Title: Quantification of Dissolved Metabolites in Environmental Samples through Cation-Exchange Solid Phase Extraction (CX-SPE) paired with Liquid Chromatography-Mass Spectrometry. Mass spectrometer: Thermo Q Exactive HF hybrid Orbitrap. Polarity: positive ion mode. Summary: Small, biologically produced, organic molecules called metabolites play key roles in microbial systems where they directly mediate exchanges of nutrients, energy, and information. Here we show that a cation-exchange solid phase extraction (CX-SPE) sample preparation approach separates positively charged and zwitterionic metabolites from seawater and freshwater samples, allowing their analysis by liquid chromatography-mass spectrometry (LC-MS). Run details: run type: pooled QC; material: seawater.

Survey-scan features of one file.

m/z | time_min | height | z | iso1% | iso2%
123.117 | 1.77 | 5.8e4 | - | - | -
177.091 | 1.77 | 5.7e4 | - | - | -
136.112 | 1.77 | 5.7e4 | - | - | -
241.228 | 1.77 | 5.3e4 | - | - | -
318.191 | 1.77 | 5.2e4 | - | - | -
240.160 | 1.77 | 5.2e4 | - | - | -
125.096 | 1.77 | 4.7e4 | - | - | -
298.144 | 1.77 | 4.6e4 | - | - | -
137.096 | 1.77 | 4.6e4 | - | - | -
290.233 | 1.77 | 4.3e4 | - | - | -
218.154 | 1.77 | 4.3e4 | - | - | -
159.149 | 1.77 | 4.2e4 | - | - | -
109.102 | 1.79 | 1.3e5 | - | - | -
213.160 | 1.79 | 1.2e5 | - | - | -
179.128 | 1.79 | 1.2e5 | - | - | -
150.092 | 1.79 | 1.1e5 | - | - | -
163.112 | 1.79 | 9.5e4 | - | - | -
266.175 | 1.79 | 8.9e4 | - | - | -
230.085 | 1.79 | 8.9e4 | - | - | -
209.100 | 1.79 | 8.9e4 | - | - | -
204.102 | 1.79 | 8.3e4 | - | - | -
246.170 | 1.79 | 8.1e4 | - | - | -
264.160 | 1.79 | 7.4e4 | - | - | -
131.107 | 1.79 | 6.8e4 | - | - | -
289.249 | 1.79 | 6.5e4 | - | - | -
165.091 | 1.79 | 6.0e4 | - | - | -
145.134 | 1.79 | 5.9e4 | - | - | -
235.075 | 1.79 | 5.7e4 | - | - | -
282.207 | 1.79 | 5.7e4 | - | - | -
119.086 | 1.79 | 5.6e4 | - | - | -
280.155 | 1.79 | 5.1e4 | - | - | -
302.223 | 1.79 | 5.0e4 | - | - | -
304.176 | 1.79 | 3.9e4 | - | - | -
209.139 | 1.80 | 1.2e5 | - | - | -
302.244 | 1.80 | 9.6e4 | - | - | -
238.180 | 1.80 | 9.2e4 | - | - | -
226.144 | 1.80 | 8.9e4 | - | - | -
252.207 | 1.80 | 8.5e4 | - | - | -
236.129 | 1.80 | 7.7e4 | - | - | -
202.123 | 1.80 | 6.7e4 | - | - | -
201.168 | 1.80 | 6.6e4 | - | - | -
253.086 | 1.80 | 5.7e4 | - | - | -
230.118 | 1.80 | 5.5e4 | - | - | -
216.139 | 1.80 | 4.8e4 | - | - | -
302.139 | 1.80 | 3.9e4 | - | - | -
186.222 | 1.80 | 3.8e4 | - | - | -
135.097 | 1.82 | 6.1e4 | - | - | -
195.084 | 1.82 | 5.9e4 | - | - | -
221.075 | 1.82 | 5.0e4 | - | - | -
161.096 | 1.82 | 4.2e4 | - | - | -
288.207 | 1.82 | 3.9e4 | - | - | -
204.139 | 1.83 | 1.2e5 | - | - | -
158.097 | 1.83 | 1.1e5 | - | - | -
262.144 | 1.83 | 8.7e4 | - | - | -
379.332 | 1.83 | 7.8e4 | - | - | -
224.165 | 1.83 | 7.2e4 | - | - | -
116.071 | 1.83 | 5.8e4 | - | - | -
248.128 | 1.83 | 5.6e4 | - | - | -
208.170 | 1.83 | 5.5e4 | - | - | -
121.102 | 1.83 | 5.1e4 | - | - | -
217.191 | 1.83 | 4.0e4 | - | - | -
141.091 | 1.83 | 3.9e4 | - | - | -
117.091 | 1.85 | 1.2e5 | - | - | -
136.076 | 1.85 | 1.2e5 | - | - | -
367.332 | 1.85 | 9.6e4 | - | - | -
155.053 | 1.85 | 7.1e4 | - | - | -
168.066 | 1.85 | 7.0e4 | - | - | -
550.344 | 1.85 | 6.2e4 | - | - | -
276.160 | 1.85 | 6.1e4 | - | - | -
234.113 | 1.85 | 5.3e4 | - | - | -
260.128 | 1.85 | 5.0e4 | - | - | -
197.129 | 1.85 | 3.1e4 | - | - | -
154.098 | 1.86 | 8.0e4 | - | - | -
152.128 | 1.86 | 7.6e4 | - | - | -
223.154 | 1.86 | 6.7e4 | - | - | -
240.207 | 1.86 | 4.8e4 | - | - | -
231.102 | 1.86 | 4.6e4 | - | - | -
193.002 | 1.86 | 4.2e4 | - | - | -
149.014 | 1.86 | 4.2e4 | - | - | -
133.084 | 1.86 | 4.2e4 | - | - | -
232.119 | 1.86 | 3.8e4 | - | - | -
190.086 | 1.86 | 3.7e4 | - | - | -
159.113 | 1.88 | 1.2e5 | - | - | -
196.134 | 1.88 | 8.8e4 | - | - | -
134.090 | 1.88 | 8.3e4 | - | - | -
240.182 | 1.88 | 8.0e4 | - | - | -
371.229 | 1.88 | 6.8e4 | - | - | -
131.118 | 1.88 | 6.5e4 | - | - | -
133.139 | 1.88 | 4.9e4 | - | - | -
312.276 | 1.88 | 4.0e4 | - | - | -
175.076 | 1.88 | 3.9e4 | - | - | -
231.142 | 1.88 | 3.2e4 | - | - | -
156.081 | 1.88 | 3.1e4 | - | - | -
190.123 | 1.89 | 9.7e4 | - | - | -
193.134 | 1.89 | 8.5e4 | - | - | -
95.086 | 1.89 | 7.6e4 | - | - | -
122.060 | 1.89 | 4.2e4 | - | - | -
202.217 | 1.89 | 3.7e4 | - | - | -
170.154 | 1.91 | 1.2e5 | - | - | -
506.318 | 1.91 | 7.2e4 | - | - | -
256.059 | 1.91 | 5.7e4 | - | - | -
503.124 | 1.91 | 3.9e4 | - | - | -
355.935 | 1.91 | 3.9e4 | - | - | -
200.071 | 1.91 | 3.8e4 | - | - | -
394.189 | 1.91 | 3.7e4 | - | - | -
97.040 | 1.91 | 3.6e4 | - | - | -
157.134 | 1.92 | 1.3e5 | - | - | -
187.080 | 1.92 | 8.1e4 | - | - | -
144.081 | 1.92 | 6.9e4 | - | - | -
98.061 | 1.92 | 4.0e4 | - | - | -
299.161 | 1.92 | 3.8e4 | - | - | -
167.118 | 1.92 | 3.4e4 | - | - | -
216.102 | 1.94 | 6.1e4 | - | - | -
121.029 | 1.94 | 5.3e4 | - | - | -
228.102 | 1.94 | 4.5e4 | - | - | -
324.077 | 1.94 | 4.3e4 | - | - | -
288.228 | 1.94 | 3.9e4 | - | - | -
231.171 | 1.94 | 3.7e4 | - | - | -
96.056 | 1.94 | 3.2e4 | - | - | -
358.234 | 1.94 | 2.8e4 | - | - | -
328.233 | 1.96 | 8.9e4 | - | - | -
141.037 | 1.96 | 7.5e4 | - | - | -
124.112 | 1.96 | 2.9e4 | - | - | -
348.134 | 1.97 | 8.7e4 | - | - | -
143.107 | 1.97 | 8.5e4 | - | - | -
179.128 | 1.97 | 8.3e4 | - | - | -
490.287 | 1.97 | 5.5e4 | - | - | -
224.186 | 1.97 | 4.6e4 | - | - | -
125.096 | 1.97 | 4.4e4 | - | - | -
297.049 | 1.97 | 3.8e4 | - | - | -
187.144 | 1.97 | 3.4e4 | - | - | -
219.057 | 1.99 | 4.2e4 | - | - | -
186.186 | 1.99 | 3.2e4 | - | - | -
87.045 | 2.00 | 8.8e4 | - | - | -
244.134 | 2.00 | 8.1e4 | - | - | -
462.292 | 2.00 | 5.7e4 | - | - | -
151.092 | 2.00 | 5.4e4 | - | - | -
302.139 | 2.00 | 3.6e4 | - | - | -
401.248 | 2.00 | 3.5e4 | - | - | -
253.086 | 2.00 | 3.5e4 | - | - | -
107.050 | 2.00 | 3.4e4 | - | - | -
296.171 | 2.00 | 3.4e4 | - | - | -
499.405 | 2.00 | 2.9e4 | - | - | -
394.234 | 2.02 | 7.9e4 | - | - | -
185.118 | 2.02 | 5.8e4 | - | - | -
316.064 | 2.02 | 5.8e4 | - | - | -
242.175 | 2.02 | 4.0e4 | - | - | -
177.103 | 2.02 | 3.9e4 | - | - | -
277.200 | 2.02 | 3.8e4 | - | - | -
251.991 | 2.02 | 3.7e4 | - | - | -
302.306 | 2.02 | 3.3e4 | - | - | -
157.076 | 2.02 | 3.2e4 | - | - | -
292.015 | 2.02 | 3.0e4 | - | - | -
137.096 | 2.02 | 3.0e4 | - | - | -
178.987 | 2.02 | 2.9e4 | - | - | -
130.065 | 2.03 | 1.2e5 | - | - | -
285.181 | 2.03 | 1.2e5 | - | - | -
304.133 | 2.03 | 8.8e4 | - | - | -
284.197 | 2.03 | 7.7e4 | - | - | -
381.239 | 2.03 | 6.6e4 | - | - | -
154.050 | 2.03 | 5.6e4 | - | - | -
418.266 | 2.03 | 4.9e4 | - | - | -
111.045 | 2.03 | 4.5e4 | - | - | -
85.065 | 2.03 | 3.6e4 | - | - | -
339.265 | 2.03 | 3.5e4 | - | - | -
277.155 | 2.03 | 3.4e4 | - | - | -
116.071 | 2.03 | 3.1e4 | - | - | -
93.070 | 2.05 | 2.9e4 | - | - | -
153.102 | 2.07 | 6.0e4 | - | - | -
316.176 | 2.07 | 5.8e4 | - | - | -
298.176 | 2.07 | 4.7e4 | - | - | -
260.960 | 2.07 | 4.5e4 | - | - | -
353.208 | 2.07 | 3.8e4 | - | - | -
250.107 | 2.07 | 3.6e4 | - | - | -
232.119 | 2.07 | 3.6e4 | - | - | -
264.196 | 2.07 | 3.4e4 | - | - | -
106.066 | 2.07 | 3.1e4 | - | - | -
364.212 | 2.07 | 3.0e4 | - | - | -
449.265 | 2.07 | 2.9e4 | - | - | -
498.402 | 2.08 | 1.0e5 | - | - | -
446.260 | 2.08 | 1.0e5 | - | - | -
174.092 | 2.08 | 9.5e4 | - | - | -
298.155 | 2.08 | 9.1e4 | - | - | -
511.397 | 2.08 | 8.8e4 | - | - | -
108.081 | 2.08 | 8.0e4 | - | - | -
273.058 | 2.08 | 7.9e4 | - | - | -
343.296 | 2.08 | 7.1e4 | - | - | -
198.160 | 2.08 | 5.7e4 | - | - | -
667.162 | 2.08 | 5.2e4 | - | - | -
224.071 | 2.08 | 5.0e4 | - | - | -
246.243 | 2.08 | 4.4e4 | - | - | -
288.208 | 2.08 | 4.3e4 | - | - | -
470.371 | 2.08 | 4.3e4 | - | - | -
288.196 | 2.08 | 3.9e4 | - | - | -
336.326 | 2.08 | 3.8e4 | - | - | -
412.390 | 2.08 | 3.7e4 | - | - | -
128.071 | 2.08 | 3.3e4 | - | - | -
438.180 | 2.08 | 3.2e4 | - | - | -
101.108 | 2.08 | 3.0e4 | - | - | -
127.022 | 2.10 | 6.8e4 | - | - | -
374.239 | 2.10 | 4.8e4 | - | - | -
91.095 | 2.10 | 3.0e4 | - | - | -
171.102 | 2.11 | 3.6e4 | - | - | -
164.107 | 2.13 | 1.1e5 | - | - | -
134.072 | 2.13 | 6.2e4 | - | - | -
256.059 | 2.13 | 4.6e4 | - | - | -
228.233 | 2.13 | 4.1e4 | - | - | -
353.124 | 2.13 | 3.8e4 | - | - | -
256.191 | 2.13 | 3.4e4 | - | - | -
274.165 | 2.13 | 2.6e4 | - | - | -
179.036 | 2.13 | 2.5e4 | - | - | -
177.112 | 2.14 | 1.3e5 | - | - | -
103.087 | 2.14 | 1.2e5 | - | - | -
165.103 | 2.14 | 8.3e4 | - | - | -
276.145 | 2.14 | 7.9e4 | - | - | -
151.087 | 2.14 | 7.4e4 | - | - | -
143.118 | 2.14 | 6.5e4 | - | - | -
340.260 | 2.14 | 4.9e4 | - | - | -
248.113 | 2.14 | 4.4e4 | - | - | -
134.060 | 2.14 | 4.0e4 | - | - | -
274.202 | 2.14 | 3.8e4 | - | - | -
292.036 | 2.14 | 3.7e4 | - | - | -
329.280 | 2.14 | 2.8e4 | - | - | -
145.076 | 2.16 | 7.9e4 | - | - | -
228.106 | 2.16 | 6.9e4 | - | - | -
198.055 | 2.16 | 5.4e4 | - | - | -
122.060 | 2.16 | 4.9e4 | - | - | -
274.213 | 2.16 | 3.9e4 | - | - | -
340.197 | 2.16 | 2.7e4 | - | - | -
230.970 | 2.19 | 1.3e5 | - | - | -
442.058 | 2.19 | 8.3e4 | - | - | -
136.100 | 2.19 | 6.4e4 | - | - | -
271.997 | 2.19 | 5.4e4 | - | - | -
330.213 | 2.19 | 5.3e4 | - | - | -
134.090 | 2.19 | 4.8e4 | - | - | -
653.147 | 2.19 | 3.5e4 | - | - | -
199.152 | 2.19 | 3.5e4 | - | - | -
346.010 | 2.19 | 2.7e4 | - | - | -
181.026 | 2.21 | 1.1e5 | - | - | -
131.061 | 2.21 | 5.8e4 | - | - | -
272.234 | 2.22 | 9.4e4 | - | - | -
257.027 | 2.22 | 8.9e4 | - | - | -
239.079 | 2.22 | 8.2e4 | - | - | -
264.144 | 2.22 | 8.1e4 | - | - | -
225.160 | 2.22 | 7.5e4 | - | - | -
180.066 | 2.22 | 6.0e4 | - | - | -
162.103 | 2.22 | 3.6e4 | - | - | -
202.087 | 2.24 | 1.2e5 | - | - | -
90.038 | 2.24 | 1.1e5 | - | - | -
137.071 | 2.24 | 1.0e5 | - | - | -
178.086 | 2.24 | 9.4e4 | - | - | -
187.144 | 2.24 | 9.0e4 | - | - | -
195.113 | 2.24 | 8.3e4 | - | - | -
155.107 | 2.24 | 8.0e4 | - | - | -
252.123 | 2.24 | 7.9e4 | - | - | -
192.102 | 2.24 | 7.7e4 | - | - | -
183.113 | 2.24 | 6.8e4 | - | - | -
159.113 | 2.24 | 6.6e4 | - | - | -
226.108 | 2.24 | 6.1e4 | - | - | -
155.118 | 2.24 | 5.8e4 | - | - | -
209.165 | 2.24 | 5.7e4 | - | - | -
244.155 | 2.24 | 5.6e4 | - | - | -
167.082 | 2.24 | 4.8e4 | - | - | -
209.129 | 2.24 | 4.5e4 | - | - | -
139.076 | 2.24 | 4.0e4 | - | - | -
263.140 | 2.24 | 3.9e4 | - | - | -
222.076 | 2.24 | 3.8e4 | - | - | -
246.134 | 2.24 | 3.5e4 | - | - | -
202.144 | 2.25 | 1.3e5 | - | - | -
154.086 | 2.25 | 1.2e5 | - | - | -
246.113 | 2.25 | 1.2e5 | - | - | -
122.024 | 2.25 | 1.2e5 | - | - | -
237.124 | 2.25 | 1.2e5 | - | - | -
142.086 | 2.25 | 1.2e5 | - | - | -
208.097 | 2.25 | 1.2e5 | - | - | -
214.144 | 2.25 | 1.1e5 | - | - | -
87.045 | 2.25 | 1.1e5 | - | - | -
139.087 | 2.25 | 1.1e5 | - | - | -
217.107 | 2.25 | 9.9e4 | - | - | -
282.171 | 2.25 | 9.8e4 | - | - | -
169.086 | 2.25 | 9.7e4 | - | - | -
232.097 | 2.25 | 9.6e4 | - | - | -
232.155 | 2.25 | 9.2e4 | - | - | -
198.113 | 2.25 | 9.1e4 | - | - | -
172.097 | 2.25 | 9.0e4 | - | - | -
203.140 | 2.25 | 8.8e4 | - | - | -
173.071 | 2.25 | 8.6e4 | - | - | -
238.144 | 2.25 | 8.5e4 | - | - | -
331.107 | 2.25 | 8.4e4 | - | - | -
238.108 | 2.25 | 8.3e4 | - | - | -
201.066 | 2.25 | 8.2e4 | - | - | -
222.113 | 2.25 | 8.0e4 | - | - | -
189.066 | 2.25 | 7.9e4 | - | - | -
249.124 | 2.25 | 7.6e4 | - | - | -
184.097 | 2.25 | 7.3e4 | - | - | -
254.139 | 2.25 | 7.2e4 | - | - | -
220.097 | 2.25 | 7.0e4 | - | - | -
216.124 | 2.25 | 7.0e4 | - | - | -
169.097 | 2.25 | 7.0e4 | - | - | -
242.176 | 2.25 | 7.0e4 | - | - | -
120.081 | 2.25 | 6.9e4 | - | - | -
204.123 | 2.25 | 6.9e4 | - | - | -
164.071 | 2.25 | 6.7e4 | - | - | -
154.098 | 2.25 | 6.0e4 | - | - | -
225.124 | 2.25 | 6.0e4 | - | - | -
232.119 | 2.25 | 6.0e4 | - | - | -
170.081 | 2.25 | 5.9e4 | - | - | -
281.150 | 2.25 | 5.7e4 | - | - | -
223.108 | 2.25 | 5.6e4 | - | - | -
246.170 | 2.25 | 5.6e4 | - | - | -
140.071 | 2.25 | 5.5e4 | - | - | -
187.097 | 2.25 | 5.5e4 | - | - | -
278.139 | 2.25 | 5.5e4 | - | - | -
224.092 | 2.25 | 5.3e4 | - | - | -
148.087 | 2.25 | 5.3e4 | - | - | -
235.108 | 2.25 | 5.3e4 | - | - | -
296.150 | 2.25 | 5.3e4 | - | - | -
141.102 | 2.25 | 5.3e4 | - | - | -
266.139 | 2.25 | 5.2e4 | - | - | -
182.081 | 2.25 | 5.2e4 | - | - | -
161.071 | 2.25 | 5.1e4 | - | - | -
145.097 | 2.25 | 5.1e4 | - | - | -
207.066 | 2.25 | 5.0e4 | - | - | -
292.155 | 2.25 | 4.9e4 | - | - | -
187.050 | 2.25 | 4.9e4 | - | - | -
163.087 | 2.25 | 4.9e4 | - | - | -
242.139 | 2.25 | 4.9e4 | - | - | -
190.086 | 2.25 | 4.8e4 | - | - | -
105.070 | 2.25 | 4.7e4 | - | - | -
211.108 | 2.25 | 4.7e4 | - | - | -
202.108 | 2.25 | 4.7e4 | - | - | -
267.135 | 2.25 | 4.7e4 | - | - | -
248.128 | 2.25 | 4.7e4 | - | - | -
176.071 | 2.25 | 4.5e4 | - | - | -
244.118 | 2.25 | 4.4e4 | - | - | -
153.066 | 2.25 | 4.2e4 | - | - | -
128.071 | 2.25 | 4.2e4 | - | - | -
250.107 | 2.25 | 4.1e4 | - | - | -
185.129 | 2.25 | 4.0e4 | - | - | -
294.134 | 2.25 | 4.0e4 | - | - | -
171.056 | 2.25 | 3.9e4 | - | - | -
189.114 | 2.25 | 3.9e4 | - | - | -
111.081 | 2.25 | 3.9e4 | - | - | -
167.118 | 2.25 | 3.6e4 | - | - | -
179.082 | 2.25 | 3.5e4 | - | - | -
299.161 | 2.25 | 3.4e4 | - | - | -
149.071 | 2.25 | 3.3e4 | - | - | -
284.150 | 2.25 | 3.2e4 | - | - | -
268.104 | 2.27 | 1.3e5 | - | - | -
88.040 | 2.27 | 1.2e5 | - | - | -
240.123 | 2.27 | 9.9e4 | - | - | -
181.097 | 2.27 | 9.1e4 | - | - | -
82.066 | 2.27 | 8.9e4 | - | - | -
163.098 | 2.27 | 8.7e4 | - | - | -
101.080 | 2.27 | 8.2e4 | - | - | -
190.108 | 2.27 | 7.1e4 | - | - | -
228.160 | 2.27 | 7.0e4 | - | - | -
268.155 | 2.27 | 6.3e4 | - | - | -
247.167 | 2.27 | 5.4e4 | - | - | -
456.148 | 2.27 | 5.1e4 | - | - | -
155.082 | 2.27 | 3.9e4 | - | - | -
264.192 | 2.28 | 7.6e4 | - | - | -
394.190 | 2.28 | 7.2e4 | - | - | -
439.121 | 2.28 | 7.0e4 | - | - | -
315.301 | 2.28 | 4.5e4 | - | - | -
422.185 | 2.30 | 9.7e4 | - | - | -
198.124 | 2.30 | 7.8e4 | - | - | -
181.109 | 2.30 | 5.8e4 | - | - | -
131.118 | 2.30 | 3.7e4 | - | - | -
167.045 | 2.30 | 2.8e4 | - | - | -
126.076 | 2.30 | 2.6e4 | - | - | -
578.275 | 2.31 | 7.9e4 | - | - | -
96.056 | 2.31 | 7.3e4 | - | - | -
107.061 | 2.31 | 5.7e4 | - | - | -
245.113 | 2.31 | 5.1e4 | - | - | -
438.180 | 2.31 | 4.9e4 | - | - | -
550.709 | 2.31 | 4.0e4 | - | - | -
73.085 | 2.31 | 3.7e4 | - | - | -
385.197 | 2.31 | 2.5e4 | - | - | -
509.185 | 2.33 | 9.6e4 | 1 | 26 | -
246.182 | 2.33 | 7.5e4 | - | - | -
230.248 | 2.33 | 6.6e4 | - | - | -
506.206 | 2.33 | 4.4e4 | - | - | -
207.124 | 2.33 | 2.9e4 | - | - | -
339.621 | 2.35 | 1.1e5 | - | - | -
505.222 | 2.35 | 6.3e4 | - | - | -
233.186 | 2.35 | 5.4e4 | - | - | -
280.121 | 2.35 | 4.6e4 | - | - | -
124.112 | 2.35 | 4.4e4 | - | - | -
474.145 | 2.35 | 4.0e4 | - | - | -
391.190 | 2.35 | 3.6e4 | - | - | -
119.061 | 2.36 | 6.0e4 | - | - | -
657.256 | 2.36 | 3.2e4 | - | - | -
150.113 | 2.36 | 3.2e4 | - | - | -
102.067 | 2.36 | 2.2e4 | - | - | -
140.118 | 2.38 | 7.9e4 | - | - | -
193.095 | 2.38 | 3.7e4 | - | - | -
251.055 | 2.38 | 3.3e4 | - | - | -
616.265 | 2.38 | 2.5e4 | - | - | -
156.077 | 2.39 | 6.4e4 | - | - | -
